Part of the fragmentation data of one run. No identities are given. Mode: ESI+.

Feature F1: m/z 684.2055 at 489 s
++++ (> 70 %) | 684.2050
++ (10–30 %) | 341.0190,429.0885
+ (≤ 10 %) | 147.0641,207.0325,221.0852,267.0046,281.0503,295.1062,355.0688,400.9860,445.1191,475.0130,616.1874,638.1688,643.2840,666.6249,682.0113

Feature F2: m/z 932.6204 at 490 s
++++ (> 70 %) | 932.6320
++ (10–30 %) | 219.1746,876.5594
+ (≤ 10 %) | 88.1142,199.0741,255.1362,311.2039,705.5389,714.4373,714.4788,764.4253,764.4485,791.5982,820.4812,820.5157,820.6797,825.6784,845.6860,850.6685,870.4846,870.5554,872.5941,874.6630,874.7001,915.6372,915.6826

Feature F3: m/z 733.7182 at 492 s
++++ (> 70 %) | 733.7198
++ (10–30 %) | 88.1125,628.6027
+ (≤ 10 %) | 59.0626,71.0607,184.0735,185.0731,262.2513,264.2654,313.2732,314.2814,370.3306,420.3264,421.3315,429.3705,592.5526,592.5785,593.5817,610.5938,616.1648,616.1865,628.6403,638.1642,646.6171,673.5028,674.2187,674.2444,715.6656

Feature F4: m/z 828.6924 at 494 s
++++ (> 70 %) | 828.6870
++ (10–30 %) | 184.0720
+ (≤ 10 %) | 264.2739,618.6285,623.5039,630.6287,645.4953,648.6311,648.6526,666.6431,769.4828,810.6815,815.7018,816.6978,817.7209,818.7087,826.0408

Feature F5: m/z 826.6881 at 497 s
++++ (> 70 %) | 815.7005
++ (10–30 %) | 184.0726,778.5912
+ (≤ 10 %) | 654.5945,767.5944,809.6204

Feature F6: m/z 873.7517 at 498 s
++++ (> 70 %) | 815.7026
++ (10–30 %) | 184.0714,786.6020

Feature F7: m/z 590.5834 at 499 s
++++ (> 70 %) | 590.5876
++ (10–30 %) | 250.2548
+ (≤ 10 %) | 177.1141,236.2381,238.2521,250.2766,252.2700,264.2732,268.2643,291.2210,369.3359,370.3522,370.3672,371.3590,403.2398,572.5599,572.5836,573.3882,573.4120,588.6976

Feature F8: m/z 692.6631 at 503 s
++++ (> 70 %) | 414.2689
+++ (30–70 %) | 413.2657,692.6587
++ (10–30 %) | 301.1427,302.1436

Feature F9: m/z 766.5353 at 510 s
++++ (> 70 %) | 493.3901
+++ (30–70 %) | 467.3730,577.5179
++ (10–30 %) | 282.2781,308.2939,387.2893,581.5441
+ (≤ 10 %) | 361.2765,581.5228,706.6136,749.4766,749.5026

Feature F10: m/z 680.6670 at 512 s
++++ (> 70 %) | 680.6677
+++ (30–70 %) | 663.4550
++ (10–30 %) | 59.0620
+ (≤ 10 %) | 495.2668,551.3294,604.6037,607.3895

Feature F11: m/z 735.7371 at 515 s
++++ (> 70 %) | 735.7332
++ (10–30 %) | 88.1124,630.6227
+ (≤ 10 %) | 59.0647,184.0705,264.2718,351.2191,351.2422,648.6172,648.6462,653.5438,718.7067

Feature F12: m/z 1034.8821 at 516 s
++++ (> 70 %) | 644.5958,1034.8691
++ (10–30 %) | 413.2621,1017.8026

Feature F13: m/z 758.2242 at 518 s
++++ (> 70 %) | 758.2218
++ (10–30 %) | 281.0498
+ (≤ 10 %) | 147.0640,184.0728,207.0306,221.0838,295.0981,326.9607,341.0162,355.0705,415.0370,429.0891,503.1076,755.7893

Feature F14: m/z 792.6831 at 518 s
++++ (> 70 %) | 792.6840
+++ (30–70 %) | 310.3104
++ (10–30 %) | 385.2741
+ (≤ 10 %) | 88.1111,184.0769,493.3837,493.4065,495.4066,519.4083,577.5099,603.5505,607.5793,641.5564,651.5145,774.5571,775.6170

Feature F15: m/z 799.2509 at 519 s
++++ (> 70 %) | 799.2512
++ (10–30 %) | 391.2823,392.2901
+ (≤ 10 %) | 59.0634,149.0213,150.0262,167.0326,184.0692,219.1666,261.1567,279.1524,409.3078,521.4788,737.4330,739.1078,739.4328,741.5970,781.5698

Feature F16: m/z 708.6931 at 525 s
++++ (> 70 %) | 708.6948
++ (10–30 %) | 88.1113,369.3518,386.3478,387.3553,429.2384,430.2433,593.5142,663.4535,691.4889
+ (≤ 10 %) | 59.0620,257.2257,317.1207,318.1284,370.3545,383.3552,385.3463,407.2498,430.4455,439.2188,495.2719,551.3222,593.5454,593.5799,607.3885,631.5416,631.6055,635.5410,645.6709,649.5482,673.4255,673.5427,673.5944,673.7149,691.5539,691.5942

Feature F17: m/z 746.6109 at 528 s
++++ (> 70 %) | 369.3523,746.6042
+ (≤ 10 %) | 184.0708,189.1538,370.3507,686.5601,711.5646,711.6667,729.6173

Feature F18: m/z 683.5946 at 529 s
++++ (> 70 %) | 683.5990
++ (10–30 %) | 427.3566,445.3679
+ (≤ 10 %) | 165.0896,177.0910,191.1048,203.1060,205.1205,217.1261,231.1396,245.1554,301.1400,383.3173,384.3187,459.3553,466.3842,522.4590,579.5408,610.4044,665.6568,666.4656

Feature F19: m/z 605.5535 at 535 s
++++ (> 70 %) | 605.5475
+ (≤ 10 %) | 215.1354,223.0506,271.2067,279.1125,297.1234,335.1751,343.0960,493.1846,545.4598,549.2560

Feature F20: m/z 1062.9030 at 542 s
++++ (> 70 %) | 672.6284,1062.8938
+++ (30–70 %) | 1045.8438
++ (10–30 %) | 413.2672
+ (≤ 10 %) | 310.3117,637.5577,638.5579,666.5897

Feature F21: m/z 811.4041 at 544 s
++++ (> 70 %) | 811.4083
++ (10–30 %) | 709.3812
+ (≤ 10 %) | 184.0726

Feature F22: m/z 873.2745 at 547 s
++++ (> 70 %) | 873.2686
+++ (30–70 %) | 786.6013
+ (≤ 10 %) | 59.0619,184.0716,268.9767,771.2769,813.4391,815.6221,856.6907

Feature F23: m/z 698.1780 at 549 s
++++ (> 70 %) | 638.1572
+++ (30–70 %) | 698.1774
++ (10–30 %) | 521.1411,594.1735,656.1684

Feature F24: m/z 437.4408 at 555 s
++++ (> 70 %) | 377.1320
+++ (30–70 %) | 88.1124,261.0426,437.4431
++ (10–30 %) | 392.2844
+ (≤ 10 %) | 149.0193,149.0297,217.0524,377.2454,378.1342,392.2950

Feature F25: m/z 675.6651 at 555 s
++++ (> 70 %) | 640.6292
++ (10–30 %) | 360.3526,675.6675
+ (≤ 10 %) | 658.6418

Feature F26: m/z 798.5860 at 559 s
++++ (> 70 %) | 391.2833
+++ (30–70 %) | 798.5838
++ (10–30 %) | 149.0222,680.6197
+ (≤ 10 %) | 167.0329,279.1578,408.3083

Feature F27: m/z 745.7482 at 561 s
++++ (> 70 %) | 745.7375
++ (10–30 %) | 88.1122
+ (≤ 10 %) | 59.0623,88.0772,370.3811,679.5979,680.6182,685.6201,703.7499,727.5931,743.2470,743.3533

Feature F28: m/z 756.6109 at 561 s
++++ (> 70 %) | 756.6080
++ (10–30 %) | 337.2409,696.5847

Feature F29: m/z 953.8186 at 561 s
++++ (> 70 %) | 640.6246
+++ (30–70 %) | 279.1588,675.6633
++ (10–30 %) | 953.8195
+ (≤ 10 %) | 205.0838,360.3478,658.6393

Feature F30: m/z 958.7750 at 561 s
++++ (> 70 %) | 680.6199
+++ (30–70 %) | 958.7750
++ (10–30 %) | 301.1404

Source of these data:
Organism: Mus musculus
Strain: C57BL/6
Material: plasma
Treatment: control diet
Time: 24 weeks of age
Data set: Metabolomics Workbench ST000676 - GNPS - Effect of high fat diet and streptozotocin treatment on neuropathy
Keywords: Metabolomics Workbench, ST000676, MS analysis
